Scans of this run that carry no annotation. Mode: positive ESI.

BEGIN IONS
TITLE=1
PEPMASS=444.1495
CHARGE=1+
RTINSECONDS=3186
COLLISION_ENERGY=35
427.2358 84
426.4994 23
408.8498 14
391.0719 100
381.0489 11
372.9617 16
305.0683 9
287.0590 36
244.9841 33
230.8714 12
221.0473 22
203.0631 43
189.0289 29
179.1084 11
END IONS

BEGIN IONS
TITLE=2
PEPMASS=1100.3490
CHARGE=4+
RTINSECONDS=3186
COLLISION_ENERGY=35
1408.1708 76
1407.4819 31
1365.3539 94
1327.3920 42
1278.6655 97
1235.9561 54
1226.9327 24
1191.6464 32
1185.6577 45
1168.1493 77
1139.1248 38
1133.0469 100
1072.3826 29
1053.3188 59
END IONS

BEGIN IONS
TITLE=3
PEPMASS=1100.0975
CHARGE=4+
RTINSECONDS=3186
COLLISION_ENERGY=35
1407.9023 87
1365.2483 100
1327.1824 43
1278.5835 67
1277.8740 30
1235.6069 57
1226.8953 24
1191.5558 36
1185.7434 57
1168.1943 51
1139.2395 29
1133.0466 84
1072.2374 29
1053.2620 60
END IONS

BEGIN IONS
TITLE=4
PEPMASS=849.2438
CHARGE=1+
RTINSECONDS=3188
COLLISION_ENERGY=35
831.0792 46
813.1689 4
787.2603 11
687.2632 3
601.1774 4
583.1259 7
565.2678 5
519.1037 100
433.1301 7
313.1975 2
271.0570 52
END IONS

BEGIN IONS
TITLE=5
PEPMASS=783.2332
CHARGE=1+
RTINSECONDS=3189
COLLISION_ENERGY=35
765.5529 35
764.9399 61
729.2270 23
610.9022 22
575.0059 42
551.1558 100
549.9925 65
548.9503 35
535.0437 71
533.3869 24
516.9191 28
303.1456 22
302.2242 40
300.9988 52
END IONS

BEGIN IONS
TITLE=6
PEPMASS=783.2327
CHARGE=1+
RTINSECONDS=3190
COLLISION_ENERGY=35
765.0163 100
747.3828 39
611.1813 27
557.0557 23
551.1922 69
549.1779 20
535.0806 57
423.1857 28
403.1003 26
381.0586 24
344.9094 39
303.0580 21
302.2150 25
301.1314 39
END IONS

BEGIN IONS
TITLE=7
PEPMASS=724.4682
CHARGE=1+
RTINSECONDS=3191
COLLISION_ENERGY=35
706.2929 43
550.2311 27
429.1791 26
425.0646 47
411.1024 64
385.2538 28
381.0298 37
366.9052 76
341.1868 28
322.9730 22
302.0694 100
301.0893 98
278.9626 22
265.0893 24
END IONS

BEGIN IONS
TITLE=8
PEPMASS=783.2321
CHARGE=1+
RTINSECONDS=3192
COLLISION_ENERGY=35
765.6065 27
764.8342 100
747.0761 46
728.9570 32
669.5450 20
621.1548 32
551.2307 58
550.3648 58
535.0433 29
422.8168 28
381.1608 34
345.1461 63
302.3212 24
300.9879 31
END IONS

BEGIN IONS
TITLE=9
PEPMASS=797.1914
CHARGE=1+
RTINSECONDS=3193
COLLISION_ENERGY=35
779.2806 3
651.2220 5
549.2625 8
519.0491 100
475.1091 3
433.1570 6
403.2280 3
271.0326 63
261.1121 3
END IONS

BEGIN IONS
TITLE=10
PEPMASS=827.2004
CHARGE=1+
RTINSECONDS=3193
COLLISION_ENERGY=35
809.1590 5
741.0769 4
579.1688 22
561.2344 4
549.1487 31
519.1006 78
463.1266 3
403.3244 3
313.1282 5
309.1171 5
301.1682 14
290.9268 7
273.0647 2
271.1324 100
END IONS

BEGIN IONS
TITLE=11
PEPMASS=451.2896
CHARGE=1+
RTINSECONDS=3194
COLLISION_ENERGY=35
435.2142 24
433.2361 77
423.2341 15
407.2215 100
405.3428 12
393.3584 19
391.1165 10
389.2578 13
326.2714 10
291.1108 16
288.8796 11
214.9828 15
203.2382 11
186.1730 11
END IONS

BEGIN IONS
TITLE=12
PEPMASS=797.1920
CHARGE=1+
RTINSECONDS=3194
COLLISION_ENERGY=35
778.5422 2
651.1494 2
549.1455 9
519.1005 100
433.1377 3
403.1255 3
313.2752 2
271.1681 75
261.0434 5
END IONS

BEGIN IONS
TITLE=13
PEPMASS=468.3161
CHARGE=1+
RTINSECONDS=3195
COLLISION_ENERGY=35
458.7056 6
454.2898 7
451.2301 6
450.2309 100
440.3175 8
432.1546 5
422.2356 5
410.4604 6
379.8059 5
344.7066 10
303.2711 63
301.1416 5
271.0637 5
171.0347 5
END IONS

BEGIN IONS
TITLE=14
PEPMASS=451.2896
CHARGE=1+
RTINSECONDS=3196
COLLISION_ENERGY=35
434.2254 18
433.3184 34
407.1214 100
391.3411 10
387.2058 12
377.3987 20
375.1598 28
366.4180 12
365.2282 16
356.0269 16
344.0662 13
327.0374 12
278.0543 10
212.9955 19
END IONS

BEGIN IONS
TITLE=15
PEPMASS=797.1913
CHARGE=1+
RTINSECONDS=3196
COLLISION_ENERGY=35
779.2341 4
651.0185 2
549.0696 12
519.0841 100
475.1776 2
433.1409 3
403.1559 2
313.1234 2
271.1570 84
261.1504 5
END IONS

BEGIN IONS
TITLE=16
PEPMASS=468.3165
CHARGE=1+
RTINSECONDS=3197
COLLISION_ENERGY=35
450.2198 100
446.7009 10
424.3703 5
419.1895 5
410.4046 5
409.7236 5
394.0649 9
303.1211 45
286.3336 4
279.1149 4
272.1615 7
270.8562 5
259.1493 5
235.2752 4
END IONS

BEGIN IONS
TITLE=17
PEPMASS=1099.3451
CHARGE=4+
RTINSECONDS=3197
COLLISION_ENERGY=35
1407.4442 83
1364.6512 71
1327.1976 51
1278.0352 100
1235.4877 40
1226.6218 17
1191.3728 31
1185.3787 33
1167.9691 48
1138.6353 22
1132.8311 64
1053.0540 44
1015.1750 19
980.6277 19
END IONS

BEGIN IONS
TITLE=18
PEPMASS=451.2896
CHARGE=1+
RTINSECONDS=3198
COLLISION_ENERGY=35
441.8079 36
434.3252 49
433.4005 85
428.2769 35
414.9159 27
407.2606 100
393.4165 23
392.1398 22
379.3490 38
347.2224 20
333.2250 18
297.1255 16
287.2297 18
271.0903 15
END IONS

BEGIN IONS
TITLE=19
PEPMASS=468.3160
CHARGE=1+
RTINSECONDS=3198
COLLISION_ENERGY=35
454.1995 19
451.3663 16
450.3337 100
437.2477 9
425.3160 9
410.4014 9
402.3043 14
365.1482 12
334.0714 12
329.1531 18
304.3057 20
303.1595 78
286.7376 9
149.9096 10
END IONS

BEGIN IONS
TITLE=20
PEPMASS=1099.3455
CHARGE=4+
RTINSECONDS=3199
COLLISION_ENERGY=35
1407.4678 58
1364.6873 100
1327.0416 43
1278.4265 28
1277.7671 58
1235.0282 44
1191.5005 34
1185.5530 45
1167.7854 52
1138.9148 40
1132.7590 92
1072.1316 34
1053.0032 57
980.4863 26
END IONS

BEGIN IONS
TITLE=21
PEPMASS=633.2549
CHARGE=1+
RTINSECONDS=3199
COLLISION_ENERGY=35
615.2309 100
597.3644 38
END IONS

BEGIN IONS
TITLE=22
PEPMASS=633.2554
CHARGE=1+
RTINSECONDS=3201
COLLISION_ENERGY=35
615.2859 100
597.2889 39
END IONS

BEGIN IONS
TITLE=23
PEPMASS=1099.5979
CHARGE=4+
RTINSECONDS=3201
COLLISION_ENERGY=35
1407.2284 58
1364.7592 100
1327.2343 35
1278.0454 84
1235.2900 45
1227.0043 35
1185.4211 45
1168.2992 28
1167.5905 50
1138.6483 33
1132.7699 99
1072.0881 31
1053.1975 60
980.4648 29
END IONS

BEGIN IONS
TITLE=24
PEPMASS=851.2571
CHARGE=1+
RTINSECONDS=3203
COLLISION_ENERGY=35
833.3149 9
832.5954 3
765.0773 3
603.2918 6
585.2269 2
521.0944 3
520.0447 3
519.1017 100
475.1260 3
433.1611 10
313.1236 2
271.0756 77
END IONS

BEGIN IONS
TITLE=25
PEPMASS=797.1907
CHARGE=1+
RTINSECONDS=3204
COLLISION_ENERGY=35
780.3698 6
779.5361 3
550.1954 20
549.1225 4
520.0792 90
519.0522 57
403.2532 4
368.1991 5
313.0432 3
272.1973 61
271.0764 100
262.1817 6
261.1982 3
END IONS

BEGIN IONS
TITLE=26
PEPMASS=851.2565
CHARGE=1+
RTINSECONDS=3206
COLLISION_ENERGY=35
833.3069 13
815.3169 3
765.2109 4
603.1402 7
521.2110 3
520.2286 2
519.1520 100
501.2271 3
475.0768 2
433.1794 10
271.0971 88
END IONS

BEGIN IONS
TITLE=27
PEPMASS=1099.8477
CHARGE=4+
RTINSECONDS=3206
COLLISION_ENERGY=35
1407.4698 54
1365.1376 65
1364.4991 32
1327.5009 30
1326.8157 24
1278.5420 53
1277.8304 47
1235.5724 47
1185.4476 46
1167.9438 67
1138.8071 31
1132.9475 100
1053.1218 55
1015.5260 22
END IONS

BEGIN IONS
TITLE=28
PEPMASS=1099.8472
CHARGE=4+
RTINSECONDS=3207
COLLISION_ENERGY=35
1407.5809 76
1364.9918 99
1327.5403 39
1278.0392 100
1235.6407 87
1191.3986 31
1185.4708 53
1168.4214 33
1167.7155 69
1138.9299 42
1132.9926 83
1072.2291 49
1053.1423 56
980.4882 23
END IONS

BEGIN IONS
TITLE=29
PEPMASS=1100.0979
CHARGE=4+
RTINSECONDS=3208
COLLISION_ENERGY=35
1408.1566 36
1407.4761 49
1365.2147 100
1327.0651 39
1278.6030 81
1277.9348 44
1235.9448 40
1235.2820 26
1185.6261 49
1167.9634 66
1138.8712 31
1132.9890 85
1072.2192 24
1053.1277 57
END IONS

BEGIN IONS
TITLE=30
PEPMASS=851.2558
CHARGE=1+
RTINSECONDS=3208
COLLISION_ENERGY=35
833.1583 19
815.2987 3
603.2950 8
521.1038 4
520.1028 2
519.1940 100
475.1078 2
433.0969 8
313.2643 3
271.0619 83
END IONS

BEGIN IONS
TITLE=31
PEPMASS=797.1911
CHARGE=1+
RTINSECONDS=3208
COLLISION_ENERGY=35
780.1711 8
779.4514 2
754.0788 2
736.5386 2
550.2757 14
549.1907 3
520.1349 82
519.0678 46
403.1258 2
368.2035 2
272.0649 53
271.0851 100
262.0395 2
261.1950 6
END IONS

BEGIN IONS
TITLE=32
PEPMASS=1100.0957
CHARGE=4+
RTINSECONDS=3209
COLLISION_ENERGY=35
1407.7672 77
1365.2665 82
1364.5458 31
1327.4261 63
1278.8163 66
1278.1289 70
1235.6210 82
1191.5776 29
1185.7576 49
1168.0477 87
1138.9122 35
1132.9835 100
1072.2906 42
1053.1860 69
END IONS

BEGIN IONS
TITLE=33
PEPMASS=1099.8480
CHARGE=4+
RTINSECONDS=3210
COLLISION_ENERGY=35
1407.8671 47
1407.2443 30
1365.0812 100
1327.2037 55
1278.2920 99
1235.4243 70
1191.7878 39
1185.5914 54
1167.7649 48
1138.8066 24
1132.8953 78
1072.5365 22
1053.0520 58
1015.3824 30
END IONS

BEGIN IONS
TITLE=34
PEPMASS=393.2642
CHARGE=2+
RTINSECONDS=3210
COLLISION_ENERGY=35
490.4417 30
446.2305 74
432.3085 32
411.1510 30
402.1858 100
375.2964 34
371.2061 20
367.0898 37
358.2512 58
344.2748 11
323.0905 24
308.9459 18
176.9913 15
132.9702 11
END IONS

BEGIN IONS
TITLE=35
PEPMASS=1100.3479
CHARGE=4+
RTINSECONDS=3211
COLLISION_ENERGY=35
1407.9492 93
1365.5365 84
1364.8521 42
1327.7993 43
1278.5355 100
1236.0194 37
1226.9250 24
1191.7357 38
1185.8364 42
1167.9573 54
1138.9967 30
1133.0829 97
1053.2319 56
1015.5795 23
END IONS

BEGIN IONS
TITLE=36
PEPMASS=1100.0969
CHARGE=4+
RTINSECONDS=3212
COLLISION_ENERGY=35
1407.8093 89
1365.2460 91
1327.5121 50
1278.6338 100
1235.7092 67
1226.8315 20
1185.5453 41
1167.9120 68
1138.8206 21
1133.0295 98
1072.6794 18
1053.1471 36
1015.5498 22
980.5095 21
END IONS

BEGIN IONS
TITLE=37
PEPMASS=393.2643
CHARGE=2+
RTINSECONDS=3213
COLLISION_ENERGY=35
490.3314 14
446.1491 35
432.2094 61
411.0148 32
402.2358 100
375.1303 65
371.3390 39
366.8980 41
358.0980 63
357.4282 26
337.0369 16
322.7506 23
279.1067 14
185.0360 13
END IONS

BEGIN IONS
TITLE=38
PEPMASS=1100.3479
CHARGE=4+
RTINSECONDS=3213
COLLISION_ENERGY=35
1408.5294 31
1407.8961 55
1365.3162 100
1327.4666 47
1278.7261 98
1235.8291 82
1191.8320 42
1185.6844 41
1168.5500 27
1167.8547 41
1139.4399 28
1133.3828 55
1132.7533 44
1053.3691 55
END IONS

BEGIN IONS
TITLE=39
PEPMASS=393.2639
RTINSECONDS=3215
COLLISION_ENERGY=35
381.2109 29
375.3410 100
367.0231 55
361.1146 13
358.1635 68
353.2222 19
323.1167 20
314.0897 13
305.0083 21
293.0132 22
278.8593 20
265.1805 14
177.1419 15
132.9751 18
END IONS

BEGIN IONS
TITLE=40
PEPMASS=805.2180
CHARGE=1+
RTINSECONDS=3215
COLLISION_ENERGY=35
787.2263 5
719.1410 2
561.1330 2
557.1512 14
519.1400 100
475.1345 2
433.1188 6
271.0645 59
END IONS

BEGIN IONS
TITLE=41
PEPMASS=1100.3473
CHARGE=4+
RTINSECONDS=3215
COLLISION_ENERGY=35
1408.1808 57
1407.5731 29
1365.4615 90
1364.7786 35
1327.6516 61
1278.4415 78
1235.7701 51
1191.6957 31
1185.5625 49
1168.2814 67
1132.9512 100
1072.2671 30
1053.6956 31
1053.0002 31
END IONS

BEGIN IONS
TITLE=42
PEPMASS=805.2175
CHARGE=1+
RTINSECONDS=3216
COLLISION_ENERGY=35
787.1974 4
719.0276 2
557.2634 18
519.1206 100
500.9803 2
475.1210 2
433.0637 7
271.1232 62
END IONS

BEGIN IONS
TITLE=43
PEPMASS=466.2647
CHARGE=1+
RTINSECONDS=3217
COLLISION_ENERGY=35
456.9536 17
448.2708 100
411.0979 17
409.6710 25
404.4518 15
376.4546 15
364.9871 17
350.1036 14
345.0388 17
304.0798 39
295.0833 28
272.3289 25
258.8929 13
149.9839 18
END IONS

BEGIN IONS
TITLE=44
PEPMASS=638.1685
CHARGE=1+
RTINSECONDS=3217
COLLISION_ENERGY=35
620.3344 4
584.9509 7
584.3384 4
552.0549 5
506.1634 100
505.1613 41
504.1121 29
503.0176 5
488.3055 4
302.1785 5
258.1768 29
257.1815 38
256.0724 77
255.1284 50
END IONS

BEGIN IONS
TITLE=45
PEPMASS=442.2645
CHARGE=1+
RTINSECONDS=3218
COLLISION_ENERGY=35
427.2668 24
425.1853 34
424.3501 100
401.2182 25
383.1429 26
382.2054 48
371.3376 27
368.7567 26
367.9963 50
358.7734 23
349.2170 27
314.7681 59
295.1626 28
194.1712 39
END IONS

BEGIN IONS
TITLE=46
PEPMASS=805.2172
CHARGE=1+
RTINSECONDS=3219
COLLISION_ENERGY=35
787.3589 3
557.2214 15
519.1532 100
433.1234 6
271.0930 61
END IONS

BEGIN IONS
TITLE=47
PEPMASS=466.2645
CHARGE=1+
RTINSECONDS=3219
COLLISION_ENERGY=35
456.4611 13
451.4978 29
449.4000 27
448.4855 100
438.1361 19
428.9550 14
407.2350 10
382.6990 24
378.8745 24
371.3134 12
325.3806 11
287.1411 16
239.1040 19
195.0570 14
END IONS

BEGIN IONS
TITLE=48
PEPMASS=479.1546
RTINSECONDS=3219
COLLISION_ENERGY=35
462.4449 92
460.9352 100
449.2308 50
443.3493 75
435.2287 34
421.2491 42
391.0533 39
387.8530 59
368.9710 64
347.0759 45
330.9514 41
301.3629 54
295.2021 61
271.0898 82
END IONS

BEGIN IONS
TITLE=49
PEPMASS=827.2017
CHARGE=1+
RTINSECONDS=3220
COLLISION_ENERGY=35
740.9775 3
681.1426 5
579.0908 8
549.0567 100
530.9007 4
519.1898 16
505.1582 2
462.9856 6
433.2396 4
301.0696 58
286.1170 6
271.1051 10
258.1103 2
END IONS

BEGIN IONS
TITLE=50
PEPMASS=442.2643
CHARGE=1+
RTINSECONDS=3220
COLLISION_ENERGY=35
424.3145 100
410.4865 41
400.2381 38
399.4380 50
397.7029 63
384.1651 29
370.6692 62
367.8012 41
307.3670 36
295.0991 35
292.7758 38
279.9878 31
258.7282 34
249.1913 39
END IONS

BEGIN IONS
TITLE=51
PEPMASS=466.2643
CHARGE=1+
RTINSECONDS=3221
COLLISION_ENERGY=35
456.7483 24
449.3968 36
448.2319 100
447.5288 26
446.5397 20
431.1979 25
421.8015 22
421.0429 17
409.0042 23
303.3209 18
287.0698 88
285.9684 23
269.1863 46
251.1754 40
END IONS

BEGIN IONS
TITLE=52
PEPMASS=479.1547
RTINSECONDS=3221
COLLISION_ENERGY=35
469.9846 30
462.8366 59
461.2643 100
460.3577 83
449.5033 42
448.8224 34
447.4099 29
443.1749 38
435.3452 75
433.2926 74
421.1313 24
347.2900 45
331.1039 51
317.3859 33
END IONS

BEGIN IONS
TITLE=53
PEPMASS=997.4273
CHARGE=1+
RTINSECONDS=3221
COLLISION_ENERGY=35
979.1288 21
961.5925 20
881.2516 16
864.8219 16
835.2360 59
817.4384 14
673.3004 17
655.1740 19
595.0509 17
520.9021 15
519.1750 12
433.2359 100
403.1215 17
300.9938 16
END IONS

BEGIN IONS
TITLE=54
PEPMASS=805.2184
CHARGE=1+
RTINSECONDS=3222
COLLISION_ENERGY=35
789.2573 34
775.4470 24
762.6272 14
688.6170 11
643.1216 11
559.2418 24
521.2784 60
520.4817 31
519.0868 45
433.1309 31
395.0576 12
273.0484 16
272.1315 23
271.0751 100
END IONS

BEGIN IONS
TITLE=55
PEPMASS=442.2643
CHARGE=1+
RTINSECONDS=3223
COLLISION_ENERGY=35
424.3641 100
423.2744 14
418.3313 15
413.0311 38
410.2440 14
404.4369 23
398.1807 18
383.2357 31
382.0905 11
367.9118 28
361.4187 11
317.0736 14
308.2869 15
269.9778 21
END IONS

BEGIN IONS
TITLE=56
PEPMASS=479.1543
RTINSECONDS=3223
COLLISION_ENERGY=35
470.1557 37
461.2530 100
449.0686 61
435.2461 46
433.2138 22
421.1292 20
403.1469 15
347.1147 52
331.1753 85
317.2063 38
312.1466 38
289.1486 18
271.1108 17
165.0726 17
END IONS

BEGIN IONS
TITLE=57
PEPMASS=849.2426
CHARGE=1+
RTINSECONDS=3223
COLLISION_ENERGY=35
830.9744 15
817.4977 2
787.2445 3
724.6902 2
601.1472 7
583.1959 5
519.1155 100
433.1653 10
313.1239 4
271.1451 54
END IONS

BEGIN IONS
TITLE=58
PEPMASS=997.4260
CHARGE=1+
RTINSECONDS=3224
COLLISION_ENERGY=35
979.1541 47
967.9917 9
965.8618 29
915.6042 27
865.0070 11
835.0524 100
833.1179 10
817.0983 20
673.3810 35
595.3037 16
534.6559 13
519.3118 14
433.5068 13
432.8603 32
END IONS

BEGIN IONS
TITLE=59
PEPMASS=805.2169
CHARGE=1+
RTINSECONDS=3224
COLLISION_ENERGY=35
789.4370 55
788.2389 25
775.2797 17
541.0548 13
536.7537 12
521.2238 73
520.3322 66
519.4329 19
518.8317 23
433.1910 53
395.1734 19
313.1118 19
272.0041 34
271.0064 100
END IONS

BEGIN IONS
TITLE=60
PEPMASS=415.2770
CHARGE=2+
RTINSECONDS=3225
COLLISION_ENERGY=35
578.2402 11
534.3545 39
490.2601 95
446.2226 100
432.3385 17
402.3445 56
397.1888 14
367.1559 53
358.3810 9
323.0217 28
279.1379 11
265.0867 11
177.1038 12
133.0040 20
END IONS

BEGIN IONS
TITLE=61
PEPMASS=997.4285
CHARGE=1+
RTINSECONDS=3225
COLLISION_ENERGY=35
979.5714 46
978.7904 29
953.4258 81
914.4553 21
868.1343 19
835.2930 100
821.5762 43
741.8463 37
673.1417 81
621.5135 24
595.1650 40
479.0914 34
433.0867 71
403.2058 49
END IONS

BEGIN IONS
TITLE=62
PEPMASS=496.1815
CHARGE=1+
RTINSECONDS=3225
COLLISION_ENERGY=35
486.5118 11
481.2081 17
479.1047 33
478.1795 100
461.3737 10
452.3266 26
450.2715 11
372.0941 21
349.3138 11
347.0962 11
330.9760 11
272.0641 19
271.1711 11
231.0903 22
END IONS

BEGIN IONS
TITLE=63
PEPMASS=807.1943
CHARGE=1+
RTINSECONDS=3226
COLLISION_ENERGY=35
789.3868 48
771.2471 12
763.4083 14
641.1653 8
559.2825 20
556.9917 17
521.1281 65
520.1524 43
519.1193 37
432.9754 22
312.9323 8
273.2284 17
272.0862 55
270.9645 100
END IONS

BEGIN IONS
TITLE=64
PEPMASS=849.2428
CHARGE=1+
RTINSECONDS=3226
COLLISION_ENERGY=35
831.2161 16
817.0217 3
787.2305 3
763.2111 3
673.4808 3
601.1425 12
583.0137 5
565.1884 3
519.1166 100
475.1479 4
433.0373 7
331.1339 4
313.0748 6
271.0596 64
END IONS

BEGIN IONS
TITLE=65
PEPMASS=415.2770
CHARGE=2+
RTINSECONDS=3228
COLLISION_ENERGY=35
534.2983 31
490.4188 93
476.3814 17
446.2558 100
432.2296 43
402.3177 89
397.2466 31
367.0167 58
353.1725 17
322.9859 29
308.9648 19
264.7170 17
176.9726 26
133.0253 31
END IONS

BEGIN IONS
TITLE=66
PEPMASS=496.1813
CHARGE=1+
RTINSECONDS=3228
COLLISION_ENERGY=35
484.9678 11
478.3856 100
464.1694 27
452.4679 13
450.3587 20
438.7153 16
436.3899 26
435.1407 12
428.8526 10
403.1617 24
348.9636 10
347.2877 17
297.0034 11
271.0249 17
END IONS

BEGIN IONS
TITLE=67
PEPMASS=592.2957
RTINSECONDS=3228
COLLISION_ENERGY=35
582.6155 20
576.6500 14
574.3416 100
573.4185 14
557.1794 32
556.3444 27
532.1709 15
511.3265 15
483.5002 18
460.0378 19
411.2946 25
273.9086 18
219.0508 62
201.2024 46
END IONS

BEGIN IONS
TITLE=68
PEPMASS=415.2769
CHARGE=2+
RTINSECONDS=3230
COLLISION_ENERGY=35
534.2564 17
490.3362 53
476.3496 15
446.2944 100
432.3103 45
402.1587 89
397.3228 33
388.0909 15
379.7451 19
367.0609 43
358.2983 27
323.0461 14
177.0708 17
133.0352 17
END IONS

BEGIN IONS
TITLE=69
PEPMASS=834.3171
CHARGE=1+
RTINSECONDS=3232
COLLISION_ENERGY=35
816.4676 10
815.7711 6
790.3787 11
653.1098 21
635.0782 40
617.1874 18
599.0737 19
489.2451 35
471.1259 99
453.3148 100
434.9512 22
327.0367 20
309.2027 25
270.8681 7
END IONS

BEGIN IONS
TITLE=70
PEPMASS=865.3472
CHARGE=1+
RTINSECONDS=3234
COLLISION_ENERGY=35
847.1819 7
703.3961 11
685.1998 6
519.0945 7
433.1130 55
415.3279 7
397.2352 3
361.4452 2
349.2422 2
313.2140 4
271.0915 100
END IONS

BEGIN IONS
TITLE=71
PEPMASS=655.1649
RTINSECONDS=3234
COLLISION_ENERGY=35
637.1898 9
636.5856 3
521.4441 3
490.9178 3
449.2416 9
395.1688 7
369.0569 78
351.1260 4
332.9766 3
329.1031 13
287.1044 100
273.0763 4
271.1522 4
207.0269 77
END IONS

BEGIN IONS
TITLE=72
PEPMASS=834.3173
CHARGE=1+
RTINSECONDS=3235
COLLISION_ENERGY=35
802.2042 17
652.8968 10
635.0613 38
617.1048 11
616.4341 10
598.9604 8
489.1254 65
488.2565 8
471.1317 100
453.1869 100
446.3676 8
435.2307 11
434.5325 9
309.0876 19
END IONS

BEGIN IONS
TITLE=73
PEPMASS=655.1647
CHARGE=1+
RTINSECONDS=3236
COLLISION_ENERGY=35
637.3663 10
636.6099 5
619.1096 2
522.0397 5
491.1511 4
449.1913 6
395.2518 7
369.0656 92
351.0931 6
329.1523 14
287.0315 100
272.1867 6
271.3136 4
207.0952 87
END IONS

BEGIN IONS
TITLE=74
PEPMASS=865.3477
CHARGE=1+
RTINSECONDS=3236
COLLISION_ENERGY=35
847.1725 7
703.2261 16
685.0894 5
519.1035 8
475.0427 3
433.0773 62
415.2253 5
379.2647 2
313.1652 2
271.0500 100
END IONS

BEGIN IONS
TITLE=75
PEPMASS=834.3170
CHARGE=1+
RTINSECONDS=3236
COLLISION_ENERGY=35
816.3946 7
653.1165 7
635.1953 46
617.1700 14
598.9180 13
489.1785 52
488.5673 24
471.0989 100
453.1713 96
435.2145 23
345.0433 7
327.1212 16
309.2531 25
302.0468 11
END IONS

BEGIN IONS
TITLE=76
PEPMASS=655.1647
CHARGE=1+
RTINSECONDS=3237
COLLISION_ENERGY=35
638.4667 15
637.7695 23
569.2853 7
465.0515 9
450.0983 13
396.2885 9
370.1670 85
369.0774 79
330.1557 22
329.1922 29
288.1191 81
287.1068 93
208.0992 54
207.0905 100
END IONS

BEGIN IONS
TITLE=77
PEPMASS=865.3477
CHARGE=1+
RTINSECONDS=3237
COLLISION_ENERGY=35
848.1002 7
800.2324 4
704.2966 22
703.2767 4
686.2980 5
520.2311 10
519.1473 6
434.1596 36
433.0430 51
416.1649 4
415.1625 6
397.4346 5
272.2036 47
271.0866 100
END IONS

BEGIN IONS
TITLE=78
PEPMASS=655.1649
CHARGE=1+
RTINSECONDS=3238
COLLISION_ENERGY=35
636.9687 14
601.1666 2
522.0950 2
517.2454 3
449.2142 7
431.1209 3
395.1490 5
369.0369 100
351.1455 5
329.1895 19
287.0877 96
272.2979 3
271.0769 4
207.0428 89
END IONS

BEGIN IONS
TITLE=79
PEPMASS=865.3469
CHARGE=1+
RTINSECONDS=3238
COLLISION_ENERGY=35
847.2726 8
703.2977 21
702.5354 2
685.3101 4
519.1984 13
433.0845 78
415.3344 5
397.1272 3
379.0481 3
313.1819 3
271.1004 100
END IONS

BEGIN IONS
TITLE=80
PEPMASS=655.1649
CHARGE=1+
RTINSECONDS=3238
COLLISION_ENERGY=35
638.2859 28
637.6039 21
450.1556 10
449.2192 6
370.1563 86
369.0904 89
354.1572 9
353.2935 9
330.2440 39
329.1167 23
288.1206 85
287.1403 92
208.1436 72
206.9785 100
END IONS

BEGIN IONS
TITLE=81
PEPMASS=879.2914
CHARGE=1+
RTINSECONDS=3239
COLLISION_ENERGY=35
861.1637 43
631.2479 8
613.2493 5
595.1612 4
549.2167 4
519.1000 100
433.0797 7
301.0306 3
271.1132 57
END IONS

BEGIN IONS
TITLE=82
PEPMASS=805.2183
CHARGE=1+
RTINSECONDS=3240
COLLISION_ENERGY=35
787.1513 3
557.2796 8
519.1304 100
475.2262 4
433.1404 8
271.0657 83
END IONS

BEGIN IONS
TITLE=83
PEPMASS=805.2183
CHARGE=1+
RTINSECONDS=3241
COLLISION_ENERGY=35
789.2322 4
721.1484 3
559.2123 8
521.1399 5
520.0749 5
519.0829 100
501.2194 3
475.1028 3
433.0157 12
272.0365 4
270.9985 89
END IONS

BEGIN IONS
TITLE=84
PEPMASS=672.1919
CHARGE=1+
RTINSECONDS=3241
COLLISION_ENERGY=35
660.6492 35
654.2120 100
653.0041 44
648.1425 22
643.4643 25
641.5490 26
627.7368 61
567.2043 21
566.3358 20
510.3470 27
481.3143 25
466.4940 19
386.0289 23
335.2198 18
END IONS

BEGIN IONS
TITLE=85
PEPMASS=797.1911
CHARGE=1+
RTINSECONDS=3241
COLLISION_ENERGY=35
711.1014 4
651.0785 7
549.0637 6
519.0779 100
501.1385 2
475.1041 2
433.0896 7
271.0388 76
END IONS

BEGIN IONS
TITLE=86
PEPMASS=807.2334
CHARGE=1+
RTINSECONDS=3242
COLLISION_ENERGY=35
789.1471 3
721.2275 3
559.2556 6
520.1026 5
519.0913 100
501.0923 3
475.0950 3
433.0461 9
272.1860 3
271.0293 86
END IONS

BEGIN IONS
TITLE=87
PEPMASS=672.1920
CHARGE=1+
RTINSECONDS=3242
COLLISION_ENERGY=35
655.3937 39
654.2773 100
653.3375 51
639.4166 26
636.2578 21
628.5765 27
606.1492 27
591.3723 45
582.1901 21
525.1624 21
508.0642 21
502.9761 37
482.2362 57
326.3093 27
END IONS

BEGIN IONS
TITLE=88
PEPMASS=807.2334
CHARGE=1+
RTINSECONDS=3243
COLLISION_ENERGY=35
790.1022 4
722.1549 4
560.2244 9
559.2029 5
520.0899 98
519.1349 75
502.1700 3
476.2150 4
475.1768 3
434.1829 6
433.1260 9
272.0973 56
271.0671 100
END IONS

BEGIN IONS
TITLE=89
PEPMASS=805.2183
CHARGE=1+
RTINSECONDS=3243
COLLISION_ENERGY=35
787.2582 2
719.2119 2
557.0738 8
519.1398 100
475.1276 3
433.1391 9
271.0323 74
END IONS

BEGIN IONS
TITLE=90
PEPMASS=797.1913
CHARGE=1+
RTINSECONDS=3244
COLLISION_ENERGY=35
710.9842 5
651.1671 8
549.1419 5
519.1697 100
501.0923 2
475.1498 3
433.0628 7
271.0322 73
END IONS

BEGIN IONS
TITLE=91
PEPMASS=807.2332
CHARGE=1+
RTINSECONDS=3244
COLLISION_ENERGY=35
789.2610 3
721.1585 2
559.2627 6
520.0564 2
519.0964 100
501.0988 3
475.1791 3
433.1331 9
271.0653 85
END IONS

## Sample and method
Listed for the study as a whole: Petroselinum crispum, blank sample
Instrument: LTQ-FT (Thermo Fisher Scientific)
This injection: organism: Petroselinum crispum; cultivar: Paramount; treatment: greenhouse grown, 34S labeled
Study: LC-MS analysis of parsley
